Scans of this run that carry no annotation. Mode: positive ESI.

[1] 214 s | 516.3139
89.060	100
124.074	37
133.086	90
134.092	39
140.069	47
155.102	41
173.079	45
175.106	38
176.115	39
177.111	76
178.113	40
188.119	41
199.131	50
210.114	50
221.138	51
222.144	38
284.181	43
337.959	57
386.000	38
448.999	42
472.292	45
509.800	41

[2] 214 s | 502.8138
89.061	42
93.068	45
123.078	49
132.097	46
133.089	100
177.114	65
178.049	47
203.130	39
229.120	41
243.161	69
268.987	54
274.202	76
283.172	53
301.034	38
309.806	45
357.891	55
393.227	41
409.226	37
441.206	37
459.229	43
484.370	42
485.189	47

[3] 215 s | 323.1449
81.032	15
109.100	19
133.100	14
166.084	17
173.162	9
175.133	13
191.124	12
195.147	23
202.114	11
213.240	6
222.895	10
281.906	13
306.209	19
312.675	16
321.154	13
323.146	100

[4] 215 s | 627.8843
89.058	93
101.057	47
177.105	100
205.044	56
223.150	58
265.176	52
309.163	79
327.188	47
341.230	51
354.735	51
355.106	48
362.089	50
389.240	54
398.742	50
498.236	50
505.040	58
508.844	50
592.297	58
608.355	56
612.235	54
619.403	49
627.883	82

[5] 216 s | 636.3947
88.047	21
89.060	42
133.087	31
177.112	47
179.074	24
265.163	25
306.154	24
309.114	26
310.191	23
324.150	22
357.173	26
393.200	23
428.201	23
447.505	29
449.235	27
532.328	26
562.337	27
576.067	23
627.883	100
628.391	26
630.839	25
636.403	65

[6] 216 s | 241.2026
81.066	4
84.079	14
95.084	3
123.115	11
125.100	8
172.992	8
178.915	10
195.127	8
203.129	9
241.202	100

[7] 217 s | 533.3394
90.064	51
102.067	65
103.075	43
133.088	61
146.094	49
153.064	41
155.095	42
177.112	100
186.036	41
201.022	45
265.169	79
317.711	59
319.162	40
338.708	55
436.239	52
451.999	45
464.261	42
498.494	40
517.319	49
524.819	88
530.019	49
531.221	47

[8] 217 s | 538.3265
121.097	43
129.103	46
133.086	100
167.090	44
177.111	75
178.022	40
181.050	42
192.079	42
199.130	54
201.109	40
210.117	51
212.130	63
221.141	42
232.114	41
243.151	96
254.147	40
299.056	40
343.861	40
419.260	40
442.138	48
508.862	48
510.927	64

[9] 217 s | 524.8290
89.058	100
103.039	73
131.055	47
133.083	54
177.124	54
189.126	60
199.144	68
205.087	56
261.129	46
265.176	56
280.070	46
309.149	54
321.186	54
339.228	49
351.254	46
401.107	45
433.106	56
437.066	45
501.263	59
511.966	46
516.293	47
523.259	49

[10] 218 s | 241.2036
83.083	6
84.044	6
93.072	4
107.050	8
123.118	9
140.139	6
195.122	6
197.115	4
223.105	8
224.098	6
225.111	6
239.059	5
241.204	100

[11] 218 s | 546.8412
90.060	44
102.058	44
131.075	41
133.087	100
144.061	38
146.094	47
167.067	36
177.114	52
283.078	45
332.945	47
342.226	49
381.013	47
397.203	41
413.253	45
443.150	40
450.183	45
473.382	40
477.052	36
491.294	56
512.748	41
515.245	41
527.209	39

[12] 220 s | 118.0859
92.987	7
109.947	14
118.085	100

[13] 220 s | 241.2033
81.070	5
97.979	6
107.083	3
109.098	5
122.105	4
123.115	13
124.128	4
139.033	3
140.143	7
141.087	4
141.125	4
141.144	5
147.088	4
152.953	5
159.970	4
161.093	6
178.081	5
190.979	6
200.160	4
207.105	5
207.134	3
241.203	100

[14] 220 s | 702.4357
87.046	17
89.058	23
101.058	24
133.085	73
134.097	15
175.096	18
221.134	16
300.152	17
368.220	16
389.220	15
464.295	16
503.315	15
613.076	15
685.414	24
685.919	19
686.434	19
693.924	56
694.422	47
695.009	15
695.412	24
699.534	18
702.435	100

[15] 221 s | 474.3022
89.061	47
101.059	27
126.896	20
133.084	100
134.095	18
171.099	24
177.111	40
178.118	36
199.122	19
205.098	26
221.138	29
274.170	21
309.182	19
321.136	18
324.870	22
427.925	19
457.282	21
459.275	20
463.302	18
465.272	24
469.924	21
470.272	19

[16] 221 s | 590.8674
102.066	55
115.083	59
133.085	85
146.089	61
147.076	50
156.077	55
164.107	64
168.096	57
177.111	100
186.131	52
243.150	91
249.155	54
265.166	54
275.184	61
284.183	52
284.253	62
307.170	50
325.178	52
340.225	57
428.258	53
518.291	53
574.369	58

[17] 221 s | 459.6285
80.065	41
87.039	33
89.061	100
101.055	32
126.078	34
133.090	84
155.103	40
169.095	38
177.113	92
189.107	41
231.070	34
243.155	40
255.116	33
265.162	34
267.157	36
305.149	31
310.688	42
327.204	36
383.222	33
427.259	45
442.117	43
450.267	39

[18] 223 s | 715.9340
89.060	80
93.072	40
130.083	40
133.088	100
136.093	37
177.111	35
200.124	35
238.951	39
245.046	38
321.122	45
324.200	38
327.196	61
355.222	35
398.230	39
415.262	38
464.780	47
495.799	35
508.822	35
554.001	46
565.155	40
707.412	35
715.939	75

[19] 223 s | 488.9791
89.059	66
101.059	17
109.080	15
117.090	18
133.085	100
173.144	17
176.097	15
177.112	61
199.123	33
215.125	24
221.137	23
239.133	16
267.164	18
284.978	15
288.692	31
361.189	17
379.714	20
441.265	19
477.947	18
479.587	17
479.953	16
484.953	16

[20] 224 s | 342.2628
111.086	34
123.120	56
139.073	28
140.144	39
145.099	36
150.069	39
151.074	39
158.105	34
164.110	41
216.057	50
217.160	26
227.102	47
237.923	41
269.156	46
281.155	40
289.817	34
291.186	34
303.180	33
306.088	30
308.209	35
340.181	36
342.267	100

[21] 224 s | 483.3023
89.059	100
102.068	36
107.057	42
120.083	43
123.039	38
133.084	89
135.107	48
151.037	37
151.076	41
155.073	42
155.096	40
166.084	38
177.110	89
188.100	40
199.127	41
206.936	43
221.137	43
255.121	48
279.119	45
283.169	41
425.221	47
480.977	37

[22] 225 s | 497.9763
80.948	24
86.002	25
87.045	21
89.061	46
99.043	21
106.853	24
119.045	21
131.066	42
133.085	100
135.005	21
146.094	22
163.078	21
177.112	73
185.137	22
206.759	43
283.164	26
289.171	27
297.170	26
371.230	21
383.240	22
403.244	25
441.155	30

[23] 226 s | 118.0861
99.046	26
118.085	100

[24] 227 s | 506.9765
89.059	41
89.073	24
101.062	29
102.069	27
133.084	63
133.112	25
140.071	25
177.114	100
178.115	23
188.105	28
199.129	28
216.922	23
239.150	24
243.161	31
261.807	27
302.170	25
355.233	23
382.944	23
388.210	23
427.254	22
445.145	24
472.297	23

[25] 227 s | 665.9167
115.075	50
124.088	53
131.046	58
131.075	55
133.085	74
167.072	61
169.970	52
177.050	45
177.110	78
221.135	52
259.154	51
261.174	50
270.103	76
435.766	56
441.925	45
518.300	48
590.195	51
597.650	58
656.895	100
657.412	45
657.918	51
660.402	62

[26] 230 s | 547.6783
89.061	41
102.070	21
111.069	22
118.095	19
133.085	100
143.106	19
155.100	18
177.112	26
205.121	18
221.133	19
227.135	22
287.180	22
290.173	18
324.880	18
327.200	20
469.265	19
481.280	18
486.797	34
536.329	18
536.662	18
537.339	19
537.989	23

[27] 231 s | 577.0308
87.046	14
89.061	31
133.086	100
145.082	13
177.113	24
221.137	18
230.153	12
233.148	12
265.158	14
368.895	12
415.272	13
481.255	14
525.278	13
545.643	12
559.940	17
566.016	16
569.307	14
571.363	16
571.682	28
572.017	17
574.003	15
577.029	17

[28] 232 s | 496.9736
89.058	56
97.099	30
117.090	36
124.077	32
133.088	100
155.097	93
175.092	32
177.113	79
199.129	41
206.999	32
220.134	32
221.138	54
243.146	40
244.163	34
254.144	34
259.071	35
331.185	32
397.215	31
433.176	32
441.144	33
451.150	31
483.269	32

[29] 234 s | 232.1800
84.962	16
93.066	16
95.058	30
99.040	27
100.120	27
100.887	2
106.898	19
123.077	17
124.082	13
133.097	5
145.070	13
150.129	17
151.070	21
169.121	19
188.124	27
195.125	14
197.113	18
215.131	35
216.141	29
217.116	16
232.178	100

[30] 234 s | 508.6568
89.059	65
102.069	27
131.071	22
133.086	100
146.095	24
177.108	47
186.115	21
221.156	20
222.141	22
223.135	20
228.909	22
229.812	21
230.138	22
257.811	24
353.217	21
358.218	22
404.478	21
424.285	21
481.304	29
489.252	20
496.999	21
498.496	22

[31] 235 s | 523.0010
87.046	39
88.938	29
89.059	42
102.068	39
109.051	31
124.079	45
133.086	100
146.089	28
155.102	84
161.068	28
175.090	28
177.110	59
199.124	53
221.140	28
243.147	30
243.201	30
256.157	32
274.176	36
301.849	28
320.673	30
507.492	29
517.373	33

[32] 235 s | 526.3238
89.057	47
102.069	47
124.081	77
133.087	100
134.088	36
146.092	34
155.102	37
159.104	35
164.105	37
166.089	48
167.103	41
177.112	76
183.106	35
193.128	36
199.127	94
208.127	37
210.114	70
221.135	66
237.157	37
239.148	37
286.164	38
293.171	47

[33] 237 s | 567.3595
89.060	96
102.066	43
133.085	100
164.107	24
177.112	82
188.097	25
194.148	25
199.121	41
221.136	28
243.148	58
252.152	24
254.143	25
295.690	37
540.385	24
553.070	26
555.998	33
556.026	45
556.347	42
557.595	27
561.348	47
561.688	36
562.022	46

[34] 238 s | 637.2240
89.058	71
101.059	39
121.066	52
133.086	100
191.014	43
199.124	40
205.124	40
208.139	43
275.108	48
293.028	45
330.888	41
349.241	40
375.153	44
378.970	57
447.942	47
503.339	44
552.303	45
625.990	47
630.060	45
632.458	47
634.895	50
637.226	79

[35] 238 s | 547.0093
89.059	74
133.085	45
155.097	36
164.107	39
177.112	100
199.128	38
202.109	34
232.132	41
243.155	40
244.159	35
267.183	50
302.180	50
328.996	37
354.088	33
361.438	43
365.110	38
392.164	33
393.066	43
491.215	34
502.822	37
526.985	42
527.514	50

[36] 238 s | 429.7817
89.059	52
95.086	57
127.114	48
133.091	54
146.097	49
164.105	63
177.113	100
193.130	44
194.198	47
199.124	51
210.113	52
221.139	50
240.102	89
243.152	57
246.932	40
251.108	47
293.143	48
294.182	50
311.221	48
333.098	50
357.195	43
380.125	52

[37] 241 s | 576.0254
89.057	68
95.050	32
133.085	100
144.106	33
175.111	43
177.120	41
181.085	38
195.122	33
221.141	39
222.995	32
236.967	32
280.159	37
287.682	45
313.104	37
347.079	41
350.219	39
409.322	37
414.936	32
481.286	43
497.349	32
545.317	41
547.581	43

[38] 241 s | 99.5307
79.017	38
80.991	52
88.023	100
97.027	51

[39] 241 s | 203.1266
76.075	45
97.105	26
116.970	37
122.070	36
125.104	42
127.111	45
129.089	30
140.111	28
157.119	46
165.102	37
166.048	59
184.170	29
197.093	12
203.125	100

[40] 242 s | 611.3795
89.059	30
102.065	33
124.088	17
133.084	100
145.106	17
177.109	38
199.132	17
209.092	17
245.136	21
254.142	19
261.839	18
275.177	20
280.172	16
373.218	18
389.220	17
395.426	16
406.255	20
584.393	18
591.350	21
597.346	17
605.382	25
606.046	22

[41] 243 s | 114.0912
97.025	9
114.092	100

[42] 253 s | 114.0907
98.922	17
114.091	100

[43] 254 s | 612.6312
89.062	50
102.068	29
117.093	25
133.084	100
164.100	28
175.096	25
177.109	53
190.125	32
199.127	23
212.167	41
285.179	25
300.186	30
302.989	25
339.686	23
348.692	27
353.220	30
360.019	25
395.074	23
405.026	31
439.750	23
472.292	25
557.834	24

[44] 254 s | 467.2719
97.031	54
101.059	50
140.050	52
149.130	41
165.135	64
177.124	38
183.068	40
193.116	43
199.121	61
250.047	47
252.167	39
324.912	53
337.100	49
345.145	55
365.152	53
384.727	54
386.015	56
408.080	45
435.247	43
448.279	43
465.285	49
467.268	100

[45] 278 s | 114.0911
111.991	14
114.092	100

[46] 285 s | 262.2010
97.097	37
125.091	31
163.149	25
170.035	20
173.128	19
181.166	28
209.161	25
221.964	21
245.176	100
246.175	28

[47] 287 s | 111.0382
87.004	100
88.021	61
97.027	38
98.020	57
99.009	44

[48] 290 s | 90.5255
79.017	100
80.409	44
88.022	96

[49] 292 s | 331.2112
100.086	73
119.082	60
132.986	48
135.001	43
139.113	58
148.909	50
149.056	100
150.064	79
161.126	59
171.102	54
185.115	46
189.110	95
220.937	51
287.150	59
290.146	65
290.891	45
292.949	44
295.191	44
298.113	49
305.135	46
313.213	53
316.235	48

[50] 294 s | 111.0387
89.503	34
96.847	3
98.511	100
99.012	89
99.531	47
108.541	59

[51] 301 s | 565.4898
114.105	4
126.098	4
142.940	5
207.042	4
207.102	4
233.871	5
239.234	4
272.260	3
285.804	4
294.239	100
295.242	29
297.101	6
298.106	5
337.163	3
413.083	4
435.156	4
461.246	4
506.461	5
527.346	4
532.296	4
539.138	3
565.490	58

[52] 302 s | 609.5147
138.034	10
157.122	7
168.106	8
191.072	8
195.100	7
226.949	9
227.126	8
253.074	7
285.945	9
289.117	7
294.039	8
294.240	100
295.246	12
297.114	14
316.281	7
321.239	8
435.285	7
444.855	7
461.263	8
588.361	7
595.698	7
606.391	7

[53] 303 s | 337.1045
115.887	80
125.060	70
140.059	77
173.092	37
192.115	100
193.078	63
203.164	61
232.193	7
250.928	67
256.199	43
275.069	70
282.179	7
287.797	7
294.950	26
295.240	58
298.913	62
319.276	77

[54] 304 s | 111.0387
74.971	61
79.017	89
87.004	90
87.999	80
88.024	83
90.008	100
90.951	61
91.031	58
92.939	71
96.009	58
97.027	73
99.011	91
109.140	11

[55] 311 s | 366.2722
96.046	7
119.084	59
147.054	52
156.059	60
156.076	100
183.098	55
214.805	7
220.934	56
267.167	41
270.093	27
297.115	31
302.962	57
337.838	44
347.153	41
347.260	59
348.258	51
349.189	43
349.821	49
351.250	36
366.275	43

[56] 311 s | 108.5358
86.887	11
98.008	100

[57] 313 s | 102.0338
79.016	100
88.023	90
93.869	26
97.029	92

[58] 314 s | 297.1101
110.064	75
142.935	59
145.096	16
153.130	72
163.113	77
163.924	9
185.150	61
195.108	26
203.144	70
234.145	17
235.141	58
237.102	58
250.755	25
257.253	61
261.225	100
267.080	61
279.232	78
279.258	57

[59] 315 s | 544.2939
120.956	39
134.088	40
154.143	37
162.099	35
185.094	47
187.119	39
222.156	45
251.089	41
270.165	39
275.128	100
276.138	35
297.105	54
331.055	41
333.236	35
340.181	36
395.976	43
470.295	46
485.044	41
488.342	38
491.237	38
500.742	35
525.380	39

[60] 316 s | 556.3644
143.108	39
175.109	45
190.971	57
233.066	34
270.173	100
287.199	40
317.205	41
323.134	39
323.188	38
359.005	39
395.913	53
413.294	50
424.732	50
443.222	49
477.280	41
481.138	42
497.212	41
512.038	38
518.305	39
521.354	41
523.304	64
523.359	47

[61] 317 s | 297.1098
82.061	16
99.044	19
107.970	14
113.096	16
133.063	9
142.940	16
161.131	7
194.121	17
231.179	12
250.254	14
253.172	7
254.255	13
257.240	5
260.243	14
262.248	7
279.228	10
280.265	100
280.689	8
281.272	8
297.110	25

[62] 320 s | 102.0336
79.017	77
88.022	88
97.025	100
99.027	76

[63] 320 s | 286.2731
94.014	11
111.118	48
158.961	57
161.904	15
168.863	7
217.198	70
238.248	77
240.228	100
241.234	52
262.135	40
268.267	83
269.209	45
272.966	7

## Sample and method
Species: Homo sapiens
Mass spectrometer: maXis
Method: C18 positive ESI, maXis Q-TOF
Time: week 9
Material: skin swab, Face
Clinical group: healthy
Treatment: personal products resumed
Project: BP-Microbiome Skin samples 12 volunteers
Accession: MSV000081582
